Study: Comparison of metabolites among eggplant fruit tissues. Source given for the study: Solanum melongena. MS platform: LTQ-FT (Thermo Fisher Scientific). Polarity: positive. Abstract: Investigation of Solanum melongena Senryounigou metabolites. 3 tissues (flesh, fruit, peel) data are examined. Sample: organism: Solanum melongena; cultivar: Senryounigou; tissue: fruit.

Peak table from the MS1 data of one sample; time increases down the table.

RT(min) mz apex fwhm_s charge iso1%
43.52 954.578 1.5e3 75 - -
43.52 757.525 1.3e3 28 - -
43.52 784.586 1.3e3 63 - -
43.52 1132.657 1.2e3 70 - -
43.52 249.206 1.2e3 66 - -
43.52 613.520 1.1e3 57 - -
43.52 380.027 1.0e3 18 - -
43.52 306.739 1.0e3 42 - -
43.52 710.519 9.5e2 18 - -
43.56 954.556 2.4e3 47 - -
43.56 1118.639 2.2e3 54 1 68
43.56 775.517 1.7e3 44 - -
43.56 1101.578 1.6e3 223 1 86
43.56 614.473 1.4e3 49 - -
43.56 937.530 1.2e3 52 - -
43.56 1140.704 1.2e3 23 - -
43.56 775.476 1.1e3 21 - -
43.56 615.464 7.0e2 23 - -
43.60 1146.755 2.2e3 71 - -
43.60 1133.709 1.8e3 125 - -
43.60 1133.791 1.5e3 88 - -
43.60 954.690 1.2e3 52 - -
43.60 1120.821 1.0e3 10 - -
43.60 738.532 9.7e2 23 - -
43.60 1132.614 9.3e2 21 - -
43.60 377.045 8.6e2 26 - -
43.60 555.314 8.5e2 28 - -
43.65 1118.775 3.3e3 136 1 57
43.65 559.353 1.8e3 86 - -
43.65 306.742 1.4e3 44 - -
43.65 1118.552 1.1e3 136 1 98
43.65 955.658 9.4e2 36 - -
43.65 379.047 6.3e2 18 - -
43.69 1102.644 1.2e3 57 - -
43.69 378.006 6.3e2 36 - -
43.69 740.488 6.1e2 34 - -
43.73 376.019 2.2e3 38 - -
43.73 376.032 2.2e3 190 - -
43.73 378.016 2.1e3 28 - -
43.73 1102.618 1.5e3 81 - -
43.73 1120.692 1.5e3 13 - -
43.73 1101.828 1.3e3 36 - -
43.73 308.000 1.2e3 18 - -
43.73 382.030 1.0e3 18 - -
43.78 954.656 1.4e3 57 - -
43.78 309.998 1.3e3 21 - -
43.78 378.050 1.2e3 41 - -
43.78 840.500 9.3e2 15 - -
43.78 478.279 6.6e2 15 - -
43.82 1132.663 1.5e3 13 1 94
43.82 378.045 1.4e3 57 - -
43.82 775.561 1.3e3 28 - -
43.82 937.628 9.7e2 15 - -
43.86 1102.790 2.0e3 52 - -
43.86 1101.616 1.9e3 153 - -
43.86 1119.817 1.9e3 54 - -
43.86 478.293 1.6e3 31 - -
43.86 1494.501 1.5e3 31 - -
43.86 810.874 1.4e3 70 - -
43.86 707.476 1.0e3 33 - -
43.86 379.031 9.2e2 211 - -
43.86 609.243 7.9e2 36 - -
43.86 776.517 5.8e2 15 - -
43.91 235.174 1.6e3 73 - -
43.91 338.332 1.4e3 44 - -
43.91 736.549 1.3e3 21 - -
43.91 1123.781 1.3e3 51 - -
43.91 1119.631 1.2e3 23 - -
43.95 955.638 1.2e3 13 - -
43.95 1124.622 9.2e2 26 - -
43.95 1132.569 8.6e2 59 - -
43.99 1118.775 2.8e3 39 - -
43.99 738.496 9.5e2 31 - -
43.99 610.234 9.0e2 31 - -
43.99 810.324 8.5e2 26 - -
43.99 780.586 8.0e2 36 - -
43.99 1134.709 7.5e2 23 - -
44.03 117.589 7.7e2 15 - -
44.08 380.038 1.4e3 125 - -
44.08 610.259 8.7e2 70 - -
44.12 839.497 1.9e3 86 - -
44.12 338.326 1.0e3 59 - -
44.12 377.035 8.2e2 44 - -
44.12 810.350 7.5e2 51 - -
44.16 810.895 1.0e3 76 - -
44.16 1124.775 9.3e2 51 - -
44.16 810.961 6.1e2 38 - -
44.20 506.324 2.3e3 15 - -
44.20 308.001 1.2e3 13 - -
44.20 1132.657 9.0e2 21 - -
44.25 1119.694 3.3e3 15 - -
44.25 857.527 9.7e2 34 - -
44.25 382.030 7.8e2 21 - -
44.25 377.044 7.5e2 21 - -
44.25 1133.615 6.5e2 21 - -
44.25 780.513 6.4e2 33 - -
44.25 780.471 5.4e2 18 - -
44.29 338.346 2.4e3 72 - -
44.29 377.041 2.2e3 73 - -
44.29 736.475 1.5e3 26 - -
44.29 707.445 8.3e2 28 - -
44.29 429.373 7.1e2 21 - -
44.29 710.506 6.6e2 20 - -
44.33 188.018 7.5e2 21 - -
44.33 169.170 7.0e2 60 - -
44.38 338.350 1.8e3 70 - -
44.38 784.586 1.3e3 49 - -
44.38 1120.786 7.5e2 21 - -
44.38 117.590 6.5e2 45 - -
44.42 609.229 9.5e2 213 - -
44.42 405.197 5.2e2 21 - -
44.46 338.353 1.0e3 57 - -
44.46 711.518 9.1e2 84 - -
44.46 117.589 7.0e2 13 - -
44.50 1119.780 1.9e3 204 - -
44.50 1125.713 1.4e3 72 - -
44.50 1123.812 1.0e3 54 1 92
44.50 376.053 9.8e2 26 - -
44.50 724.455 8.7e2 34 - -
44.50 189.015 6.8e2 34 - -
44.50 1119.554 5.9e2 18 - -
44.55 739.511 2.1e3 91 - -
44.55 707.398 1.0e3 44 - -
44.55 1124.621 1.0e3 26 - -
44.55 1102.830 1.0e3 23 - -
44.55 1118.900 9.3e2 26 - -
44.55 609.242 8.7e2 73 - -
44.55 338.328 6.5e2 31 - -
44.55 391.276 6.1e2 39 - -
44.59 382.029 1.4e3 71 - -
44.59 736.515 1.3e3 18 - -
44.59 707.485 1.2e3 21 - -
44.59 1118.647 1.2e3 21 1 76
44.59 376.013 6.3e2 26 - -
44.59 235.168 6.2e2 29 - -
44.63 780.568 1.0e3 54 - -
44.68 391.284 2.2e3 79 - -
44.68 378.016 1.9e3 97 - -
44.68 709.499 1.3e3 106 - -
44.68 810.394 8.9e2 67 - -
44.68 740.485 4.7e2 29 - -
44.72 811.920 1.5e3 53 - -
44.72 266.233 1.1e3 51 - -
44.72 1124.765 9.6e2 35 - -
44.72 569.828 9.3e2 39 - -
44.76 236.184 2.7e3 78 - -
44.76 1123.777 1.4e3 49 - -
44.76 304.641 1.2e3 77 - -
44.81 376.019 1.9e3 61 - -
44.81 541.281 1.8e3 21 - -
44.81 1134.710 9.9e2 27 - -
44.81 561.820 9.2e2 95 - -
44.81 117.589 6.7e2 35 - -
44.81 736.533 6.6e2 21 - -
44.81 1141.746 5.9e2 19 - -
44.81 780.471 5.9e2 13 - -
44.85 1123.592 1.7e3 55 - -
44.85 1494.509 1.3e3 49 - -
44.85 810.460 1.1e3 190 2 82
44.85 249.206 8.9e2 24 - -
44.85 1141.617 5.9e2 27 - -
44.90 551.854 2.2e3 13 - -
44.90 686.520 7.3e2 32 - -
44.90 236.179 6.4e2 47 - -
44.94 1120.694 1.1e3 58 - -
44.94 309.998 9.6e2 29 - -
45.03 850.545 1.5e3 60 - -
45.03 550.829 7.5e2 14 - -
45.03 1123.471 6.2e2 21 - -
45.07 1119.696 2.6e3 21 - -
45.07 738.472 8.4e2 49 - -
45.07 1102.638 7.6e2 25 - -
45.07 188.018 7.5e2 38 - -
45.07 708.401 7.3e2 29 - -
45.07 1132.875 6.5e2 32 - -
45.07 709.413 5.9e2 48 - -
45.12 729.525 7.8e2 11 - -
45.12 709.462 6.5e2 22 - -
45.12 1139.492 4.7e2 16 - -
45.17 1140.617 2.1e3 71 - -
45.17 1120.822 7.0e2 61 - -
45.21 469.354 2.1e3 125 - -
45.21 810.942 1.3e3 61 - -
45.21 378.008 7.4e2 45 - -
45.21 235.201 6.0e2 19 - -
45.21 708.455 5.0e2 17 - -
45.26 541.282 1.7e3 53 - -
45.26 703.511 1.5e3 22 - -
45.26 1132.572 7.9e2 41 - -
45.26 235.169 6.8e2 83 - -
45.31 1132.614 1.1e3 71 - -
45.31 1124.784 1.1e3 17 - -
45.31 1101.826 1.1e3 58 - -
45.31 1123.815 9.3e2 47 - -
45.31 117.589 9.0e2 8 - -
45.31 1103.755 7.8e2 27 - -
45.35 1124.709 2.7e3 17 - -
45.35 1141.709 8.9e2 68 - -
45.35 707.487 7.0e2 17 - -
45.40 1118.647 1.4e3 41 - -
45.40 1102.536 9.1e2 33 - -
45.44 1118.775 2.4e3 20 - -
45.44 871.520 5.6e2 17 - -
45.49 626.280 8.0e2 25 - -
45.49 304.647 5.2e2 20 - -
45.49 724.442 4.5e2 31 - -
45.54 559.353 1.1e3 114 - -
45.54 1133.661 9.5e2 211 - -
45.54 551.332 7.4e2 48 - -
45.58 1119.859 8.8e2 56 - -
45.63 376.019 1.9e3 25 - -
45.68 266.233 8.1e2 34 - -
45.68 607.266 6.6e2 36 - -
45.68 1119.557 6.5e2 53 - -
45.72 377.032 8.5e2 50 - -
45.72 710.506 5.8e2 17 - -
45.77 724.457 8.4e2 105 - -
45.77 1132.572 7.9e2 95 - -
45.82 377.041 2.0e3 61 - -
45.82 687.496 1.9e3 120 - -
45.82 611.288 8.7e2 20 - -
45.82 738.522 8.6e2 28 - -
45.82 1123.780 8.4e2 20 - -
45.82 708.440 6.0e2 45 - -
45.86 707.446 9.2e2 64 - -
45.86 1118.900 5.6e2 31 - -
45.91 779.542 1.1e3 39 - -
45.91 1139.524 9.1e2 31 - -
45.91 1132.877 8.5e2 106 - -
45.91 1102.832 5.6e2 25 - -
45.96 1125.716 9.6e2 34 - -
45.96 810.390 9.3e2 59 - -
45.96 380.046 6.5e2 28 - -
45.96 1134.662 5.4e2 31 - -
45.96 778.559 4.1e2 17 - -
46.00 753.553 2.5e3 50 1 72
46.00 1101.613 1.5e3 92 - -
46.00 188.018 8.2e2 61 - -
46.00 709.422 6.0e2 17 - -
46.05 1119.695 3.1e3 50 - -
46.05 932.631 3.1e3 47 - -
46.05 379.048 5.4e2 25 - -
46.05 708.505 4.8e2 33 - -
46.10 376.019 2.4e3 45 - -
46.10 378.016 2.2e3 25 - -
46.10 885.553 1.4e3 45 - -
46.10 380.022 1.4e3 50 - -
46.10 1119.634 1.2e3 22 - -
46.10 1124.788 1.1e3 31 - -
46.10 1101.830 1.1e3 33 - -
46.10 1118.552 9.6e2 67 - -
46.10 304.647 5.3e2 39 - -
46.14 309.998 9.3e2 28 - -
46.19 381.036 2.0e3 73 - -
46.19 591.498 1.8e3 39 - -
46.19 1118.647 1.6e3 92 1 50
46.19 1133.792 1.5e3 165 - -
46.19 308.001 1.5e3 113 - -
46.19 711.516 7.7e2 25 - -
46.19 1140.551 7.4e2 22 - -
46.19 710.451 6.7e2 28 - -
46.24 380.038 1.5e3 67 - -
46.24 1118.854 1.2e3 31 - -
46.24 188.017 9.0e2 114 - -
46.24 559.362 6.4e2 25 - -
46.28 236.184 2.8e3 59 - -
46.28 378.016 2.1e3 28 - -
46.28 933.634 1.9e3 50 - -
46.28 376.000 6.6e2 25 - -
46.28 1141.624 5.9e2 22 - -
46.33 1119.603 8.5e2 56 - -
46.38 1102.753 1.8e3 112 - -
46.38 378.052 1.0e3 56 - -
46.38 1133.573 6.3e2 28 - -
46.42 810.326 8.4e2 45 - -
46.42 726.527 6.7e2 48 - -
46.47 585.452 3.0e3 31 1 35
46.47 469.354 2.3e3 64 - -
46.47 747.505 1.9e3 34 - -
46.47 810.897 7.2e2 48 - -
46.47 540.624 6.6e2 17 - -
46.47 1118.576 6.5e2 19 - -
46.47 764.555 5.8e2 28 - -
46.47 378.007 5.7e2 28 - -
46.52 236.185 1.7e3 25 - -
46.52 1103.609 5.4e2 19 - -
46.56 1123.589 1.9e3 51 - -
46.56 376.019 1.5e3 23 - -
46.56 376.048 1.4e3 107 - -
46.56 1139.782 5.8e2 23 - -
46.56 1140.481 5.7e2 22 - -
46.61 748.508 1.1e3 25 - -
46.61 1119.631 9.5e2 23 - -
46.61 610.260 8.3e2 62 - -
46.65 376.009 6.8e2 56 - -
46.70 1494.503 1.0e3 53 - -
46.70 1132.615 9.5e2 77 - -
46.70 709.465 8.8e2 37 - -
46.70 683.463 6.5e2 25 - -
46.75 811.919 1.3e3 23 - -
46.75 709.500 1.0e3 73 - -
46.75 378.007 5.0e2 25 - -
46.75 707.492 5.0e2 20 - -
46.80 307.227 1.7e3 14 - -
46.80 743.525 7.6e2 56 - -
46.80 743.467 7.5e2 20 - -
46.80 117.589 7.4e2 65 - -
46.84 377.041 2.3e3 62 - -
46.84 1133.710 1.8e3 25 - -
46.84 1120.691 1.0e3 50 - -
46.84 778.498 5.0e2 23 - -
46.89 378.039 2.7e3 37 1 20
46.89 607.263 9.4e2 48 - -
46.89 570.828 8.1e2 37 - -
46.89 1124.822 7.2e2 56 - -
46.89 710.450 7.0e2 14 - -
46.89 1140.495 6.8e2 20 - -
46.94 569.829 6.7e2 31 - -
46.94 1123.433 6.2e2 23 - -
46.98 1120.755 1.4e3 25 - -
46.98 1125.515 1.2e3 34 - -
46.98 626.279 1.1e3 20 - -
47.03 378.045 1.2e3 20 - -
47.03 761.517 1.2e3 51 - -
47.03 729.527 1.1e3 31 - -
47.03 1125.560 7.4e2 70 - -
47.03 550.840 6.4e2 23 - -
47.03 117.589 6.2e2 51 - -
47.03 377.022 5.9e2 34 - -
47.08 1125.711 1.4e3 42 - -
47.13 1118.864 1.1e3 37 - -
47.17 376.019 2.0e3 28 - -
47.17 524.372 9.6e2 53 - -
47.17 745.493 9.5e2 68 - -
47.22 571.473 2.1e3 142 - -
47.22 1102.829 8.3e2 78 - -
47.22 810.392 7.9e2 83 - -
47.22 709.414 7.6e2 34 - -
47.22 810.459 7.4e2 34 - -
47.26 1123.592 1.4e3 22 - -
47.26 743.508 1.1e3 58 - -
47.26 739.510 5.6e2 14 - -
47.26 724.465 4.9e2 19 - -
47.31 1119.634 7.0e2 14 - -
47.36 1134.709 7.1e2 54 - -
47.40 236.184 2.8e3 59 - -
47.40 743.450 9.5e2 125 - -
47.40 1139.525 9.0e2 42 - -
47.40 744.509 6.8e2 14 - -
47.50 379.031 7.5e2 114 - -
47.54 376.019 2.0e3 21 - -
47.54 611.287 8.3e2 42 - -
47.54 235.187 8.1e2 21 - -
47.54 1132.568 6.4e2 22 - -
47.59 309.998 1.1e3 72 - -
47.59 392.272 7.9e2 31 - -
47.59 1141.744 7.4e2 25 - -
47.59 1119.657 7.1e2 18 - -
47.59 833.517 7.0e2 24 - -
47.59 235.169 6.3e2 24 - -
47.63 378.040 2.7e3 31 - -
47.63 391.296 2.2e3 44 1 38
47.63 1123.435 9.4e2 28 - -
47.63 744.543 5.9e2 21 - -
47.63 778.563 5.8e2 29 - -
47.67 1124.709 2.8e3 26 1 66
47.67 195.641 1.5e3 20 - -
47.67 709.499 1.0e3 27 - -
47.67 392.266 9.8e2 10 - -
47.67 1125.782 6.5e2 17 - -
47.67 195.636 6.1e2 20 - -
47.67 810.892 6.0e2 28 - -
47.67 1125.558 6.0e2 44 - -
47.71 1494.505 1.5e3 29 - -
47.71 1101.828 1.4e3 25 - -
47.71 391.301 1.3e3 31 - -
47.71 509.298 7.6e2 31 - -
47.75 391.263 2.1e3 33 1 36
47.75 1133.710 1.6e3 45 - -
47.75 195.640 1.5e3 36 - -
47.75 607.265 1.2e3 72 - -
47.75 392.293 1.1e3 23 - -
47.75 377.034 6.1e2 31 - -
47.75 391.311 5.8e2 25 - -
47.75 391.246 5.0e2 23 - -
47.79 391.277 2.5e3 42 - -
47.79 391.269 1.8e3 33 - -
47.79 873.581 1.4e3 53 - -
47.79 999.559 1.3e3 17 - -
47.79 778.581 8.2e2 26 - -
47.79 760.522 8.1e2 15 - -
47.79 509.270 7.4e2 41 - -
47.83 378.016 2.3e3 81 - -
47.83 699.594 1.0e3 18 - -
47.88 698.557 1.5e3 41 - -
47.88 1102.581 1.1e3 66 - -
47.88 778.497 8.7e2 47 - -
47.92 435.251 2.3e3 34 - -
47.92 1118.650 1.1e3 121 - -
47.92 117.589 7.3e2 69 - -
